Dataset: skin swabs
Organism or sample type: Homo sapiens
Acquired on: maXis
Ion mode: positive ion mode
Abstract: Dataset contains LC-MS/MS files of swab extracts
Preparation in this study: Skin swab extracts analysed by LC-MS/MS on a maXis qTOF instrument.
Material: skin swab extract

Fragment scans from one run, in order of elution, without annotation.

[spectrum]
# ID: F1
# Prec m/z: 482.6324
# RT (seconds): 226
peak 87.047 / 20; peak 89.061 / 76; peak 130.085 / 21; peak 131.071 / 22; peak 133.085 / 100; peak 147.066 / 21; peak 155.103 / 20; peak 177.113 / 89; peak 179.128 / 21; peak 199.123 / 26;
peak 221.132 / 22; peak 437.234 / 24; peak 468.235 / 19; peak 480.284 / 19

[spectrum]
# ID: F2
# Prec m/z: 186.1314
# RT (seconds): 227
peak 99.059 / 11; peak 128.948 / 8; peak 133.968 / 7; peak 144.960 / 11; peak 145.107 / 35; peak 145.961 / 10; peak 158.957 / 8; peak 163.004 / 9; peak 163.116 / 100; peak 164.118 / 18;
peak 168.118 / 12; peak 186.132 / 64

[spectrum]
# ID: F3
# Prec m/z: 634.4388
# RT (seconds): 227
peak 89.060 / 11; peak 133.085 / 16; peak 175.053 / 14; peak 189.126 / 11; peak 191.129 / 17; peak 230.160 / 17; peak 351.773 / 10; peak 458.199 / 12; peak 614.335 / 12; peak 617.401 / 16;
peak 620.509 / 10; peak 632.343 / 12; peak 632.412 / 25; peak 634.438 / 100

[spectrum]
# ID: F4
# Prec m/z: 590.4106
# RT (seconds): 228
peak 103.077 / 35; peak 111.118 / 22; peak 117.055 / 25; peak 117.092 / 22; peak 133.090 / 27; peak 204.088 / 20; peak 233.070 / 34; peak 334.089 / 20; peak 403.245 / 21; peak 408.214 / 22;
peak 553.235 / 20; peak 553.315 / 20; peak 570.341 / 24; peak 590.411 / 100

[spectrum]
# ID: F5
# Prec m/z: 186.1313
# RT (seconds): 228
peak 77.008 / 8; peak 89.934 / 7; peak 93.072 / 9; peak 114.971 / 8; peak 127.095 / 13; peak 145.105 / 56; peak 145.137 / 12; peak 145.934 / 9; peak 155.964 / 7; peak 163.117 / 75;
peak 163.194 / 9; peak 168.125 / 9; peak 181.123 / 7; peak 186.132 / 100

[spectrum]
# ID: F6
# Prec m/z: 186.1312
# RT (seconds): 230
peak 99.063 / 27; peak 115.053 / 7; peak 127.092 / 14; peak 127.147 / 10; peak 128.071 / 10; peak 130.085 / 8; peak 145.103 / 69; peak 145.932 / 6; peak 146.102 / 9; peak 146.961 / 7;
peak 163.111 / 73; peak 164.114 / 24; peak 181.126 / 14; peak 186.130 / 100

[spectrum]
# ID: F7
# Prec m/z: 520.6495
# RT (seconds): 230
peak 89.060 / 52; peak 90.060 / 7; peak 102.071 / 15; peak 130.088 / 9; peak 133.086 / 100; peak 134.086 / 10; peak 148.102 / 7; peak 175.098 / 14; peak 177.111 / 74; peak 199.129 / 9;
peak 221.137 / 29; peak 243.146 / 11; peak 441.278 / 12; peak 483.258 / 8

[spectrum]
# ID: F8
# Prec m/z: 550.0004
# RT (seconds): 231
peak 87.047 / 11; peak 89.060 / 90; peak 102.068 / 12; peak 117.089 / 11; peak 131.070 / 24; peak 133.086 / 100; peak 155.100 / 20; peak 177.112 / 91; peak 178.114 / 13; peak 199.126 / 17;
peak 221.137 / 51; peak 243.152 / 17; peak 265.159 / 16; peak 309.192 / 15

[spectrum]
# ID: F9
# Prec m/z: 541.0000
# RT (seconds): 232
peak 89.048 / 25; peak 89.062 / 64; peak 102.070 / 23; peak 133.087 / 100; peak 161.118 / 26; peak 175.096 / 27; peak 177.111 / 100; peak 221.135 / 76; peak 225.084 / 21; peak 228.120 / 27;
peak 265.165 / 34; peak 266.162 / 25; peak 383.222 / 21; peak 499.344 / 20

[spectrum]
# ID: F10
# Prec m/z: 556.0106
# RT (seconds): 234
peak 89.059 / 54; peak 102.070 / 36; peak 117.092 / 37; peak 131.073 / 29; peak 133.085 / 100; peak 177.113 / 64; peak 199.125 / 47; peak 221.139 / 53; peak 243.150 / 64; peak 254.149 / 29;
peak 263.143 / 33; peak 327.134 / 31; peak 383.220 / 35; peak 491.109 / 28

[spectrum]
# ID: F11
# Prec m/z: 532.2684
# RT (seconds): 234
peak 85.028 / 28; peak 107.085 / 28; peak 129.053 / 56; peak 133.097 / 25; peak 147.066 / 100; peak 228.118 / 32; peak 253.191 / 90; peak 273.117 / 26; peak 342.058 / 23; peak 413.294 / 28;
peak 431.314 / 33; peak 432.325 / 25; peak 508.824 / 32; peak 522.548 / 27

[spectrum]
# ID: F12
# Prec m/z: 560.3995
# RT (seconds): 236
peak 103.074 / 29; peak 117.095 / 12; peak 133.086 / 19; peak 147.105 / 11; peak 161.104 / 10; peak 191.126 / 15; peak 263.189 / 16; peak 303.193 / 11; peak 364.153 / 14; peak 482.171 / 11;
peak 543.372 / 41; peak 544.326 / 11; peak 544.367 / 18; peak 560.398 / 100

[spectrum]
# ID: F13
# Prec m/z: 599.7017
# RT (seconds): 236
peak 89.062 / 35; peak 115.076 / 10; peak 133.087 / 100; peak 177.090 / 8; peak 177.114 / 63; peak 193.051 / 8; peak 221.138 / 27; peak 243.147 / 9; peak 265.165 / 29; peak 266.168 / 9;
peak 277.165 / 9; peak 370.241 / 8; peak 554.959 / 8; peak 595.702 / 9

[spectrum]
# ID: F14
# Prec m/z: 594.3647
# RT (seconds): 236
peak 89.060 / 59; peak 117.088 / 20; peak 133.085 / 100; peak 146.092 / 17; peak 155.097 / 36; peak 177.110 / 57; peak 199.122 / 41; peak 221.137 / 48; peak 228.123 / 16; peak 243.146 / 35;
peak 265.166 / 26; peak 353.223 / 18; peak 568.277 / 15; peak 573.348 / 16

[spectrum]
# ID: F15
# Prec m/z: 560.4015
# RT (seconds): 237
peak 117.053 / 26; peak 147.101 / 31; peak 187.133 / 22; peak 191.125 / 30; peak 248.152 / 29; peak 353.222 / 34; peak 455.696 / 25; peak 516.265 / 26; peak 543.369 / 82; peak 544.323 / 23;
peak 544.385 / 28; peak 556.830 / 28; peak 558.340 / 23; peak 560.401 / 100

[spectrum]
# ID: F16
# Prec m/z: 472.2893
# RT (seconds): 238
peak 89.063 / 46; peak 102.066 / 18; peak 117.089 / 18; peak 133.087 / 100; peak 155.095 / 18; peak 177.114 / 48; peak 182.060 / 19; peak 210.114 / 13; peak 221.136 / 32; peak 265.167 / 14;
peak 283.173 / 13; peak 393.208 / 15; peak 398.277 / 13; peak 470.294 / 17

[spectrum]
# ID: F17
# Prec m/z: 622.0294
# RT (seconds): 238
peak 87.048 / 3; peak 89.059 / 20; peak 103.040 / 3; peak 133.086 / 29; peak 134.085 / 3; peak 175.097 / 5; peak 177.111 / 19; peak 199.125 / 5; peak 221.138 / 11; peak 243.154 / 3;
peak 265.163 / 5; peak 289.941 / 4; peak 619.415 / 3; peak 622.029 / 100

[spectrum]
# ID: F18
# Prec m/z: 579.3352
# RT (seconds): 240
peak 133.090 / 22; peak 177.109 / 19; peak 193.049 / 45; peak 223.152 / 15; peak 228.116 / 29; peak 237.075 / 26; peak 238.075 / 14; peak 306.190 / 16; peak 377.908 / 16; peak 509.282 / 19;
peak 511.805 / 16; peak 523.551 / 18; peak 564.752 / 26; peak 579.331 / 100

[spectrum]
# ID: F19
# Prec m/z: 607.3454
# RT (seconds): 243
peak 101.074 / 18; peak 113.062 / 20; peak 117.093 / 18; peak 193.050 / 100; peak 211.115 / 18; peak 231.095 / 25; peak 237.077 / 45; peak 262.116 / 29; peak 265.138 / 17; peak 299.071 / 19;
peak 325.124 / 31; peak 469.449 / 18; peak 517.108 / 18; peak 601.800 / 25

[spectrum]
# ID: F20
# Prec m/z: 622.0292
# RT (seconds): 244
peak 89.062 / 4; peak 133.081 / 4; peak 193.048 / 9; peak 238.076 / 4; peak 254.933 / 4; peak 292.922 / 3; peak 329.961 / 3; peak 331.953 / 5; peak 371.975 / 4; peak 475.999 / 7;
peak 540.006 / 7; peak 577.013 / 3; peak 619.408 / 3; peak 622.026 / 100

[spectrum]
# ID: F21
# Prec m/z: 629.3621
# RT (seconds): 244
peak 129.101 / 26; peak 133.084 / 42; peak 193.050 / 100; peak 199.131 / 22; peak 237.079 / 23; peak 281.103 / 22; peak 326.182 / 32; peak 387.034 / 22; peak 392.213 / 34; peak 502.965 / 22;
peak 585.027 / 24; peak 614.307 / 23; peak 626.159 / 25; peak 629.362 / 38

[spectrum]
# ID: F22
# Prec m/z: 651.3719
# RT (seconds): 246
peak 110.039 / 20; peak 131.061 / 37; peak 133.086 / 55; peak 176.081 / 23; peak 177.109 / 34; peak 193.048 / 100; peak 230.139 / 18; peak 237.073 / 20; peak 265.178 / 20; peak 325.651 / 24;
peak 404.185 / 17; peak 613.279 / 18; peak 642.844 / 25; peak 651.378 / 21

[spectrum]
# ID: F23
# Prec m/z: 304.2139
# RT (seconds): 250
peak 107.070 / 14; peak 158.095 / 14; peak 188.129 / 100; peak 199.125 / 7; peak 201.090 / 10; peak 206.134 / 21; peak 229.143 / 9; peak 257.191 / 11; peak 257.212 / 8; peak 284.215 / 8;
peak 285.160 / 9; peak 286.286 / 14; peak 300.070 / 11; peak 302.211 / 8

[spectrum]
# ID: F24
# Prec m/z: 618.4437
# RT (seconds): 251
peak 87.043 / 22; peak 89.061 / 13; peak 149.027 / 12; peak 177.114 / 20; peak 221.141 / 12; peak 281.198 / 13; peak 288.927 / 15; peak 291.935 / 13; peak 307.207 / 15; peak 321.226 / 12;
peak 372.928 / 14; peak 540.000 / 21; peak 601.411 / 29; peak 618.441 / 100

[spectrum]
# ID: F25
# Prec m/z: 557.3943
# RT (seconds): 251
peak 103.072 / 35; peak 113.057 / 35; peak 133.090 / 38; peak 155.104 / 50; peak 161.113 / 57; peak 174.069 / 39; peak 228.119 / 100; peak 263.187 / 44; peak 336.967 / 33; peak 352.982 / 36;
peak 353.228 / 81; peak 354.233 / 39; peak 385.099 / 33; peak 390.214 / 38

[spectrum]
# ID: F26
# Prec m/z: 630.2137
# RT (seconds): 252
peak 89.061 / 55; peak 117.092 / 22; peak 133.083 / 38; peak 147.065 / 28; peak 168.108 / 40; peak 175.094 / 44; peak 177.111 / 77; peak 221.140 / 29; peak 228.122 / 100; peak 291.172 / 30;
peak 385.300 / 27; peak 429.133 / 35; peak 547.361 / 27; peak 549.498 / 26

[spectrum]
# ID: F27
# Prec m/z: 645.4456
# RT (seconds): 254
peak 83.049 / 47; peak 133.089 / 92; peak 143.109 / 52; peak 146.092 / 39; peak 147.103 / 100; peak 174.083 / 44; peak 193.150 / 42; peak 205.145 / 42; peak 207.116 / 38; peak 219.085 / 38;
peak 233.171 / 41; peak 515.322 / 44; peak 585.297 / 39; peak 611.288 / 54

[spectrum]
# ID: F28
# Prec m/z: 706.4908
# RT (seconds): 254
peak 95.050 / 9; peak 117.093 / 14; peak 179.115 / 10; peak 193.054 / 12; peak 327.201 / 17; peak 337.119 / 10; peak 341.188 / 12; peak 395.263 / 11; peak 525.275 / 12; peak 555.311 / 10;
peak 631.419 / 12; peak 644.018 / 10; peak 689.467 / 11; peak 706.488 / 100

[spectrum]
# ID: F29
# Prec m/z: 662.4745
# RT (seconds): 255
peak 89.048 / 29; peak 101.094 / 31; peak 103.076 / 35; peak 103.093 / 25; peak 113.092 / 26; peak 117.089 / 28; peak 133.087 / 40; peak 284.046 / 27; peak 386.238 / 39; peak 409.166 / 26;
peak 488.198 / 32; peak 622.019 / 40; peak 645.448 / 42; peak 662.467 / 100

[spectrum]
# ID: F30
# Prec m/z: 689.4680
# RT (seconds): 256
peak 89.057 / 57; peak 103.078 / 100; peak 115.080 / 54; peak 147.104 / 68; peak 161.116 / 54; peak 168.101 / 59; peak 191.124 / 84; peak 209.107 / 63; peak 221.145 / 58; peak 353.037 / 59;
peak 368.171 / 58; peak 444.266 / 55; peak 620.861 / 79; peak 633.132 / 62

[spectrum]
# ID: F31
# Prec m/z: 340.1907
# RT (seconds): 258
peak 161.133 / 14; peak 169.120 / 17; peak 189.131 / 21; peak 197.104 / 16; peak 228.126 / 25; peak 241.102 / 18; peak 278.178 / 36; peak 299.161 / 100; peak 300.178 / 28; peak 301.171 / 29;
peak 303.206 / 14; peak 318.172 / 22; peak 321.202 / 14; peak 322.205 / 27

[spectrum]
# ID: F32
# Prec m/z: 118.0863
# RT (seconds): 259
peak 108.025 / 12; peak 118.085 / 100

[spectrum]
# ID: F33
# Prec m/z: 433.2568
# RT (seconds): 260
peak 89.056 / 8; peak 117.091 / 10; peak 147.098 / 15; peak 162.122 / 9; peak 173.119 / 11; peak 179.086 / 7; peak 210.105 / 8; peak 228.121 / 100; peak 229.122 / 13; peak 295.205 / 9;
peak 328.195 / 7; peak 333.186 / 7; peak 357.159 / 7; peak 388.208 / 8

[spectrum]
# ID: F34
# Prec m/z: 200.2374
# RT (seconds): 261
peak 80.943 / 26; peak 143.104 / 6; peak 158.005 / 15; peak 158.955 / 13; peak 158.961 / 18; peak 200.239 / 100

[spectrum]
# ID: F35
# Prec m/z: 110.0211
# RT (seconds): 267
peak 89.504 / 100; peak 90.507 / 33; peak 98.505 / 47; peak 99.014 / 43; peak 99.719 / 5; peak 110.021 / 94

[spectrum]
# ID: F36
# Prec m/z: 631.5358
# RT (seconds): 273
peak 101.060 / 1; peak 133.086 / 2; peak 177.113 / 1; peak 193.051 / 2; peak 226.216 / 57; peak 227.217 / 10; peak 228.219 / 1; peak 270.246 / 7; peak 287.268 / 100; peak 288.273 / 18;
peak 289.276 / 4; peak 345.277 / 12; peak 346.277 / 1; peak 369.147 / 1

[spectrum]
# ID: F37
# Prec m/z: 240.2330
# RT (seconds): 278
peak 139.110 / 5; peak 187.113 / 5; peak 199.226 / 2; peak 217.036 / 3; peak 218.184 / 5; peak 240.233 / 100

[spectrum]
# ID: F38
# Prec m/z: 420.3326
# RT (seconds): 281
peak 133.081 / 6; peak 176.124 / 6; peak 218.148 / 5; peak 238.116 / 8; peak 241.115 / 5; peak 252.145 / 11; peak 270.241 / 6; peak 282.798 / 6; peak 288.255 / 5; peak 302.168 / 7;
peak 359.228 / 7; peak 374.325 / 4; peak 376.017 / 5; peak 420.330 / 100

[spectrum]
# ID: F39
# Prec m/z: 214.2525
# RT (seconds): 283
peak 158.027 / 12; peak 177.164 / 3; peak 214.252 / 100

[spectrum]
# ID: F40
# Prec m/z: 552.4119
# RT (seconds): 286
peak 117.042 / 17; peak 133.085 / 35; peak 158.024 / 18; peak 206.059 / 15; peak 228.117 / 53; peak 254.208 / 14; peak 265.164 / 24; peak 287.148 / 14; peak 338.214 / 14; peak 377.987 / 14;
peak 508.381 / 19; peak 514.044 / 16; peak 550.348 / 20; peak 552.410 / 100

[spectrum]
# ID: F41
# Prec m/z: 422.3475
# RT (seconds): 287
peak 117.092 / 2; peak 213.847 / 2; peak 250.165 / 4; peak 254.156 / 2; peak 269.158 / 3; peak 286.272 / 11; peak 287.269 / 5; peak 330.297 / 10; peak 331.305 / 2; peak 334.296 / 2;
peak 403.286 / 2; peak 404.341 / 2; peak 420.365 / 2; peak 422.347 / 100

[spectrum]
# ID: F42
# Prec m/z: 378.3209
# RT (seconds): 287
peak 102.090 / 5; peak 118.922 / 5; peak 176.128 / 6; peak 210.136 / 6; peak 214.214 / 6; peak 242.243 / 10; peak 256.269 / 4; peak 279.190 / 5; peak 288.294 / 4; peak 290.276 / 4;
peak 333.210 / 5; peak 376.246 / 4; peak 376.307 / 5; peak 378.318 / 100

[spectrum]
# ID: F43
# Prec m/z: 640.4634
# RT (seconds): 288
peak 124.078 / 4; peak 133.083 / 14; peak 177.107 / 6; peak 220.110 / 4; peak 243.147 / 5; peak 270.237 / 5; peak 315.277 / 4; peak 319.225 / 12; peak 320.227 / 4; peak 331.171 / 4;
peak 430.258 / 4; peak 446.258 / 4; peak 632.340 / 8; peak 640.460 / 100

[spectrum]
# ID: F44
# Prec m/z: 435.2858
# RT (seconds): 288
peak 121.047 / 10; peak 139.056 / 11; peak 173.061 / 10; peak 186.074 / 15; peak 190.943 / 9; peak 228.120 / 100; peak 229.118 / 25; peak 265.062 / 9; peak 286.292 / 9; peak 301.208 / 11;
peak 302.162 / 9; peak 345.213 / 11; peak 406.130 / 13; peak 435.286 / 100

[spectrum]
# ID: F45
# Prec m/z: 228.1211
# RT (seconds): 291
peak 128.150 / 5; peak 187.178 / 4; peak 208.035 / 6; peak 228.123 / 100

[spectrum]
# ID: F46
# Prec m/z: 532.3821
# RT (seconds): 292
peak 134.092 / 23; peak 160.151 / 30; peak 166.090 / 24; peak 203.177 / 20; peak 225.175 / 25; peak 243.120 / 36; peak 271.113 / 35; peak 272.140 / 34; peak 345.185 / 21; peak 364.192 / 89;
peak 365.204 / 26; peak 443.319 / 29; peak 530.347 / 31; peak 532.378 / 100

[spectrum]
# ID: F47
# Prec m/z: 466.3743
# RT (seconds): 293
peak 101.059 / 12; peak 121.039 / 6; peak 186.078 / 6; peak 283.172 / 5; peak 286.275 / 11; peak 291.227 / 8; peak 296.169 / 5; peak 309.229 / 4; peak 343.195 / 6; peak 374.322 / 6;
peak 405.296 / 5; peak 440.502 / 5; peak 464.351 / 15; peak 466.373 / 100

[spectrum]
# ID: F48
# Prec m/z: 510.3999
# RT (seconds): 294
peak 101.061 / 4; peak 193.122 / 5; peak 221.142 / 6; peak 222.134 / 6; peak 229.124 / 6; peak 242.251 / 14; peak 287.832 / 6; peak 344.316 / 12; peak 374.328 / 6; peak 406.023 / 5;
peak 447.152 / 5; peak 508.384 / 18; peak 508.842 / 5; peak 510.404 / 100

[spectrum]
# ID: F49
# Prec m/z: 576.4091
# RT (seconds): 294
peak 133.087 / 12; peak 228.116 / 13; peak 243.119 / 28; peak 287.141 / 13; peak 288.785 / 11; peak 289.173 / 9; peak 332.174 / 11; peak 400.303 / 14; peak 408.217 / 46; peak 409.220 / 16;
peak 445.325 / 14; peak 488.350 / 14; peak 573.380 / 10; peak 576.407 / 100

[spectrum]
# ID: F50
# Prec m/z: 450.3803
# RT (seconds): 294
peak 141.088 / 17; peak 142.122 / 19; peak 162.032 / 18; peak 179.113 / 19; peak 234.011 / 16; peak 245.112 / 17; peak 257.185 / 24; peak 272.200 / 16; peak 332.123 / 17; peak 388.336 / 18;
peak 413.312 / 18; peak 415.098 / 25; peak 420.325 / 21; peak 450.380 / 100

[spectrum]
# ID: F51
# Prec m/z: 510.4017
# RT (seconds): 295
peak 89.059 / 11; peak 131.106 / 9; peak 141.092 / 13; peak 217.140 / 9; peak 229.272 / 9; peak 243.253 / 11; peak 244.085 / 13; peak 251.120 / 9; peak 335.165 / 9; peak 436.090 / 10;
peak 467.279 / 10; peak 508.314 / 10; peak 508.385 / 34; peak 510.396 / 100

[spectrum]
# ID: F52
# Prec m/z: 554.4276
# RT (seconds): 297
peak 133.083 / 10; peak 147.069 / 11; peak 203.126 / 15; peak 226.101 / 15; peak 228.118 / 100; peak 229.120 / 14; peak 230.135 / 12; peak 329.006 / 11; peak 354.217 / 11; peak 371.225 / 11;
peak 493.234 / 12; peak 551.273 / 12; peak 552.407 / 11; peak 554.421 / 51

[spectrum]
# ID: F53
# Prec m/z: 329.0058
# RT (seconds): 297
peak 98.984 / 100; peak 116.992 / 2; peak 174.991 / 59; peak 175.996 / 3; peak 176.988 / 16; peak 188.129 / 2; peak 216.017 / 4; peak 251.000 / 28; peak 252.000 / 2; peak 252.998 / 30;
peak 254.001 / 3; peak 254.993 / 2; peak 327.006 / 2; peak 329.006 / 7

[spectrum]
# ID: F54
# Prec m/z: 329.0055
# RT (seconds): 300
peak 98.985 / 100; peak 100.990 / 2; peak 174.992 / 75; peak 175.996 / 3; peak 176.989 / 23; peak 216.017 / 5; peak 218.013 / 2; peak 251.001 / 30; peak 251.999 / 2; peak 252.997 / 28;
peak 254.001 / 2; peak 254.997 / 3; peak 327.008 / 6; peak 329.003 / 13

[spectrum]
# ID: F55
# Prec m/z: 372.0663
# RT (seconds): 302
peak 161.132 / 21; peak 226.213 / 100; peak 226.269 / 27; peak 226.805 / 14; peak 240.228 / 25; peak 244.081 / 19; peak 252.995 / 37; peak 269.194 / 19; peak 287.201 / 17; peak 327.006 / 23;
peak 335.234 / 24; peak 336.125 / 23; peak 353.231 / 24; peak 370.319 / 14

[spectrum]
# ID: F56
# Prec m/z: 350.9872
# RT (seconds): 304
peak 122.103 / 11; peak 201.163 / 14; peak 228.116 / 12; peak 269.199 / 13; peak 275.085 / 10; peak 287.214 / 15; peak 290.019 / 15; peak 293.034 / 11; peak 305.213 / 14; peak 313.006 / 11;
peak 333.214 / 17; peak 335.222 / 12; peak 348.992 / 55; peak 350.984 / 100

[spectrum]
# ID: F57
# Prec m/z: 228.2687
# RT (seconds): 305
peak 111.115 / 1; peak 145.907 / 1; peak 159.079 / 1; peak 163.945 / 1; peak 186.967 / 1; peak 209.170 / 2; peak 211.167 / 1; peak 228.269 / 100

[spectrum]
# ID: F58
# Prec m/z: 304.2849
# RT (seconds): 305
peak 95.085 / 18; peak 119.091 / 23; peak 122.080 / 16; peak 155.145 / 15; peak 161.985 / 18; peak 198.144 / 20; peak 214.127 / 18; peak 223.000 / 15; peak 227.142 / 23; peak 256.268 / 19;
peak 269.192 / 18; peak 269.219 / 15; peak 302.199 / 16; peak 304.286 / 100

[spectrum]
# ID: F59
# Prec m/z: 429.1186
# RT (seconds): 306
peak 117.091 / 7; peak 177.950 / 5; peak 193.049 / 26; peak 255.251 / 6; peak 297.041 / 5; peak 342.069 / 6; peak 356.007 / 6; peak 359.074 / 8; peak 364.175 / 5; peak 385.088 / 19;
peak 386.098 / 6; peak 403.111 / 5; peak 426.351 / 5; peak 429.117 / 100

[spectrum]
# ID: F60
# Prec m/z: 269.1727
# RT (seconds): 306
peak 95.049 / 96; peak 131.975 / 69; peak 141.130 / 87; peak 165.159 / 32; peak 207.171 / 70; peak 210.233 / 89; peak 226.248 / 62; peak 235.168 / 100; peak 251.242 / 51; peak 252.200 / 51;
peak 267.141 / 76; peak 267.295 / 44
